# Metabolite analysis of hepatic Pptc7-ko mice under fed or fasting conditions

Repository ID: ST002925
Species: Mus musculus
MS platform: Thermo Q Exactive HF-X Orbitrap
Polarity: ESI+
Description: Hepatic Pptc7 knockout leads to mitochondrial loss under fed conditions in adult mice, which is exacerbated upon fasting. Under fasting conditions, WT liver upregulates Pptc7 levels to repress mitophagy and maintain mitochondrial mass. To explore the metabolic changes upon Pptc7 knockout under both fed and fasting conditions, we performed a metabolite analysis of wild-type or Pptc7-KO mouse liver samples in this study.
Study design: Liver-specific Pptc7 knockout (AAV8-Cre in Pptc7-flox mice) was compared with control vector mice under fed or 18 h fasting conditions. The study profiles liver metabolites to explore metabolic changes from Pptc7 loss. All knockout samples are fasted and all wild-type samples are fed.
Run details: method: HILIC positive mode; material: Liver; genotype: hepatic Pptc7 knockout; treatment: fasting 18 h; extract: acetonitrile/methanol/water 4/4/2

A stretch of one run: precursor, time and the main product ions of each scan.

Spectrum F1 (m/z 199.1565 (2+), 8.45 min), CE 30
258.170=100;58.066=67;199.157=66;123.117=44;175.985=42
157.975=22;182.075=18;380.279=12;116.972=10;81.070=10

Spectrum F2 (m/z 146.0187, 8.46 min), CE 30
121.116=100;74.378=88;53.796=88;108.439=80;128.396=79
68.183=76;87.113=75;130.431=74;72.133=73

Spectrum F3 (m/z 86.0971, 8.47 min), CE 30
86.097=100;69.071=8;71.074=4;56.050=1

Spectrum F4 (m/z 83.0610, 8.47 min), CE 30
83.061=100;56.050=3;50.998=1

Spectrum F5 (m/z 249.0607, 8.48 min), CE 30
249.061=100;104.993=35;190.134=5;117.988=3;151.123=2
133.101=1;232.032=1;96.009=1;50.080=1;161.901=1

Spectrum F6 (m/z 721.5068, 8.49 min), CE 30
59.061=100

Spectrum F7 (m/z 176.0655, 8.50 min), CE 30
176.066=100;117.055=2;130.123=2;132.129=1

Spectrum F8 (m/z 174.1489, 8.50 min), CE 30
174.149=100;130.123=2

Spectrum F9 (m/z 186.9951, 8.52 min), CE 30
104.993=100

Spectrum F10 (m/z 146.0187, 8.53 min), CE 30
118.065=100;98.097=33;55.994=23

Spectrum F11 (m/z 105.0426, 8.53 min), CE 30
61.085=100;60.081=89;77.901=44

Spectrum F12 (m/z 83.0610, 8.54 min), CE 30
83.061=100;56.050=6;68.021=1

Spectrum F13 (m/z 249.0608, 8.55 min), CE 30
249.061=100;104.993=12;190.134=3;117.988=3;85.029=1
206.174=1;232.033=1;179.158=1;87.033=1

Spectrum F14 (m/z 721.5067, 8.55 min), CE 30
59.061=100

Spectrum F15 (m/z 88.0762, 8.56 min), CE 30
88.076=100;59.050=47;70.066=27;72.042=7

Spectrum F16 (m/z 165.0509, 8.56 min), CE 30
120.081=100;143.036=47;137.107=23;125.025=13;142.035=12
120.020=11;161.046=8;165.051=5;102.009=5;119.019=4

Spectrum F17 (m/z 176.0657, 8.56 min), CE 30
176.066=100;117.055=1

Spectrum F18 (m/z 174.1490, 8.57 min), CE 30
174.149=100;130.123=2

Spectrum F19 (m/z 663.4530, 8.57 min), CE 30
495.266=100;439.203=47;551.328=12;383.140=10

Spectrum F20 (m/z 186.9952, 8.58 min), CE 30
104.993=100;85.029=4

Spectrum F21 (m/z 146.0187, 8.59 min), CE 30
85.882=100;90.113=74

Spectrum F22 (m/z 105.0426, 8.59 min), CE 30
61.085=100;60.081=66;98.886=47;89.896=42;86.055=37

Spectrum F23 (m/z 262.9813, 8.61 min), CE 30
104.993=100

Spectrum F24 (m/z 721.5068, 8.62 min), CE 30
59.061=100

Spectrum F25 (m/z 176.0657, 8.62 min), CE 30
176.066=100;117.055=1;87.045=1

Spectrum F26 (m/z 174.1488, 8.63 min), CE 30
174.149=100;130.123=2

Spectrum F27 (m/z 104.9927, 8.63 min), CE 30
78.814=100;61.085=92;87.837=83;59.450=79;91.733=74
88.553=72;55.596=70;69.424=69;52.927=68

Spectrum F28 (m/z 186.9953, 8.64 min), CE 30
104.993=100

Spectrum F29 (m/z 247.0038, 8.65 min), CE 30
104.993=100;124.087=15

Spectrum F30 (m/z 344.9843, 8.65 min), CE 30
104.993=100;262.982=17;180.978=3

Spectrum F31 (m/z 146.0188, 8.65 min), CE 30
112.880=100;68.004=91

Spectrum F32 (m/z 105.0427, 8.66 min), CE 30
61.085=100;92.884=43;92.024=40;60.081=39;62.011=38
102.033=35

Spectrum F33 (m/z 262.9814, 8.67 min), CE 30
104.993=100

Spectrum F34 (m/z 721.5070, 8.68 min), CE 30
59.061=100

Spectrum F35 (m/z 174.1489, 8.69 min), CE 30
174.149=100;130.123=2

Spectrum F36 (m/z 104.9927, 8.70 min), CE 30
60.082=100;61.085=77;70.773=55;82.204=50;89.590=49
58.420=49;68.839=48;71.701=47;57.201=46;85.562=43

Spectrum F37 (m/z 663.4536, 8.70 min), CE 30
495.266=100;439.203=47;551.329=12;383.141=11

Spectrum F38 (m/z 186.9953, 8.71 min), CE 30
104.993=100

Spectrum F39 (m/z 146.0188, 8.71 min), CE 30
110.097=100;51.903=89;129.098=80

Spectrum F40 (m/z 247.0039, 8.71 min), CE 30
104.993=100;124.087=14

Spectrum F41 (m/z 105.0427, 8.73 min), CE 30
61.085=100;60.081=80;102.965=43;50.049=38

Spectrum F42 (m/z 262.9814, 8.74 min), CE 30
104.993=100

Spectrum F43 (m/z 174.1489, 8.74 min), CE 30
174.149=100;130.123=2

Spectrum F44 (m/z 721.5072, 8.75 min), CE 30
59.061=100

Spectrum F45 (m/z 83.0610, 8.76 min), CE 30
83.061=100;56.050=5;55.030=1;73.908=1;53.993=1

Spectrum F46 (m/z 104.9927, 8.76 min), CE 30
90.056=100;61.085=98;53.936=96

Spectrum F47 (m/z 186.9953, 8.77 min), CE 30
104.993=100

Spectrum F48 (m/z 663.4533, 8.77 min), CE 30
495.266=100;439.203=48;551.328=13;383.141=10;57.071=3

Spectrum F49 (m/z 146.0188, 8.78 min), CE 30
93.969=100;108.969=92

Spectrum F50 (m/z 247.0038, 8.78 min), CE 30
104.993=100;124.087=12

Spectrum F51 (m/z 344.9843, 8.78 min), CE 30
104.993=100;262.981=17;180.978=3

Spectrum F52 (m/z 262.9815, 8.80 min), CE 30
104.993=100

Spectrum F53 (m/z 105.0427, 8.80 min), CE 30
61.085=100;91.975=59;96.999=53;62.075=51;72.092=47

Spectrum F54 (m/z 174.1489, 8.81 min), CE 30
174.149=100;130.123=2

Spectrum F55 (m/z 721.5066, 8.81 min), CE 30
59.061=100

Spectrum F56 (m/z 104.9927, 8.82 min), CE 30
54.191=100;51.871=85;77.110=82;59.387=78;53.982=77
52.310=77

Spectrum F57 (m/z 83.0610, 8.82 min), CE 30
83.061=100;56.050=4;55.030=1

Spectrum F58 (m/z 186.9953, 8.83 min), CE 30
104.993=100

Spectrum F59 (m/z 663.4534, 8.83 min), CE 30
495.266=100;439.203=47;551.328=12;383.141=10;57.071=3

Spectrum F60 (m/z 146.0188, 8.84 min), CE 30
137.126=100;60.892=97;136.035=94;134.859=93

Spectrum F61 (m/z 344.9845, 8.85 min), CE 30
104.993=100;262.981=18;180.978=4

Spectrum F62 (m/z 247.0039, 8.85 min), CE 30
104.993=100;124.087=13

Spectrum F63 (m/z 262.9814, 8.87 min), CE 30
104.993=100

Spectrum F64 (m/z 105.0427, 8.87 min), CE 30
61.085=100;86.993=70;98.061=65

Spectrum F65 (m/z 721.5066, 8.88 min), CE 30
59.061=100

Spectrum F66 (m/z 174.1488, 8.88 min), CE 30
174.149=100;130.123=2

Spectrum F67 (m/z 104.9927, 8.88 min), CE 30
61.085=100;66.476=49;102.481=49;90.789=48;85.886=46
83.426=46;56.183=45;61.533=45;77.802=44;83.519=43

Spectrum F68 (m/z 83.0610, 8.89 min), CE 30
83.061=100;56.050=4;55.030=1;81.091=1

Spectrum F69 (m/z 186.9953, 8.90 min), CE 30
104.993=100

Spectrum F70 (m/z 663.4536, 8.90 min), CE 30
495.266=100;439.203=46;551.329=12;383.141=10

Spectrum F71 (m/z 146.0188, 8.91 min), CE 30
124.069=100;99.982=97;92.912=90

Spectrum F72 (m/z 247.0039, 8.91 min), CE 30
104.993=100;124.087=13

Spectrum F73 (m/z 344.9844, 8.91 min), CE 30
104.993=100;262.982=16;180.978=3

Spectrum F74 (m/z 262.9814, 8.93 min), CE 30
104.993=100

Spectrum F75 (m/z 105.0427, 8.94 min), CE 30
61.085=100;66.969=43;50.989=41

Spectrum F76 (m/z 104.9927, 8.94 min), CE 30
56.833=100;79.739=98;52.824=87;85.679=87;71.934=86
90.359=85

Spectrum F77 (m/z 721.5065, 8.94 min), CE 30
59.061=100

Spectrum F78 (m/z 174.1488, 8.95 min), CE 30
174.149=100;130.123=2

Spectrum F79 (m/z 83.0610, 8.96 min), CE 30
83.061=100;56.050=4

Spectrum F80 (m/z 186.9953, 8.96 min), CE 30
104.993=100

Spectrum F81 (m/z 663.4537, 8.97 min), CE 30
495.266=100;439.203=46;551.329=13;383.141=10

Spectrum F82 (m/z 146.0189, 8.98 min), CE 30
70.083=100;81.033=93;98.069=91

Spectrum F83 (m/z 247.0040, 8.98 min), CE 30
104.993=100;124.087=11

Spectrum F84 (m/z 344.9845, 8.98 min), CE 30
104.993=100;262.982=17;180.979=3

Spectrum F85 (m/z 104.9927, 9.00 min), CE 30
61.085=100;74.496=67;91.612=62

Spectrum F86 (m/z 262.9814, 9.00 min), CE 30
104.993=100

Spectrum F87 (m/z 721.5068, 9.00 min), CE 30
59.061=100

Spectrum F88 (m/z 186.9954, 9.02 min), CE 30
104.993=100

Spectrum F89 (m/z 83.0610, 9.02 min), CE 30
83.061=100;56.050=5

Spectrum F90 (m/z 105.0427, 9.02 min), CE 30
60.081=100;61.085=69;58.081=65

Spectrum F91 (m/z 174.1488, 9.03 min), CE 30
174.149=100;130.123=2

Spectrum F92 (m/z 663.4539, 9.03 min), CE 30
495.266=100;439.203=48;551.329=12;383.141=10

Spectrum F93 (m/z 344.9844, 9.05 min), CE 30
104.993=100;262.982=17;180.978=4

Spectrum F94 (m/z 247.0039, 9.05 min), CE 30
104.993=100;124.087=12

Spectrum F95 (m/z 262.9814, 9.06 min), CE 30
104.993=100

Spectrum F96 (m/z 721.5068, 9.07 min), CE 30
59.061=100

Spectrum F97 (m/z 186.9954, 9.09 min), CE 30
104.993=100

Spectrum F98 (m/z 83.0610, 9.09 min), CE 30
83.061=100;56.050=5

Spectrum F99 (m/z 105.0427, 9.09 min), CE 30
61.085=100;67.034=70;68.016=69

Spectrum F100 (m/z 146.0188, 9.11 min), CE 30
58.066=100;77.511=57;78.723=44;107.484=44;112.193=43
86.765=41;52.720=40;93.209=39;53.853=39;83.618=37

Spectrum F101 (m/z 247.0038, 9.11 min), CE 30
104.993=100;124.087=12

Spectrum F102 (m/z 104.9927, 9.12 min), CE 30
73.310=100;50.369=94;58.028=93;99.282=93;70.170=90
88.412=87;58.242=86;86.054=86;63.761=81

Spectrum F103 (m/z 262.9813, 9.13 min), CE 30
104.993=100;161.030=4

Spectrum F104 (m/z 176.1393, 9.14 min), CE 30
118.087=100

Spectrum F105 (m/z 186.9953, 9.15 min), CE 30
104.993=100

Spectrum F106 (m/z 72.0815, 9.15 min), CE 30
55.055=100;72.081=91;57.058=33;56.050=6;70.066=4
53.039=3

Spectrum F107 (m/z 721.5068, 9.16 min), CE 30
59.061=100

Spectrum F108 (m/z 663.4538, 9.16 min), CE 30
495.266=100;439.203=47;551.328=12;383.141=11;57.071=3

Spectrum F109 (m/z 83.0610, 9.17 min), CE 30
83.061=100;56.050=5;66.938=1

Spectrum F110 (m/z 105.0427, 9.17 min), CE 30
61.085=100;60.081=81;58.066=33;91.010=26

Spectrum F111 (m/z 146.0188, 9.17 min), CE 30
70.110=100;92.652=88;95.700=86;102.248=85;106.598=82
95.001=80;96.119=77;103.485=75;112.200=75;56.753=73

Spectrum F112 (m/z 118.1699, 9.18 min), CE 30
59.074=100;58.066=63;72.081=4

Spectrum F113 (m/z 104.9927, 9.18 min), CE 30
61.085=100;60.081=75;85.885=10;57.022=9

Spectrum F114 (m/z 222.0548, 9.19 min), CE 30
98.976=100;140.068=47;140.002=43;116.986=32;158.013=15
180.978=14;181.028=8;134.997=7;198.989=4

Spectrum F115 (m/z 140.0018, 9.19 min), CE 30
96.079=100;74.097=85;98.976=25;114.089=14;81.055=6
53.001=6;80.995=5

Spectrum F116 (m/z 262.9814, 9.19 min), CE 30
104.993=100;161.030=10;143.019=8;184.046=6;222.059=5
203.040=4

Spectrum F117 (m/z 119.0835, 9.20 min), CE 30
60.077=100;59.069=65;59.074=63;58.066=43;59.063=8
73.085=4

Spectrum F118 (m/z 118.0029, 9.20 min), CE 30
59.074=100;58.066=69;72.081=3
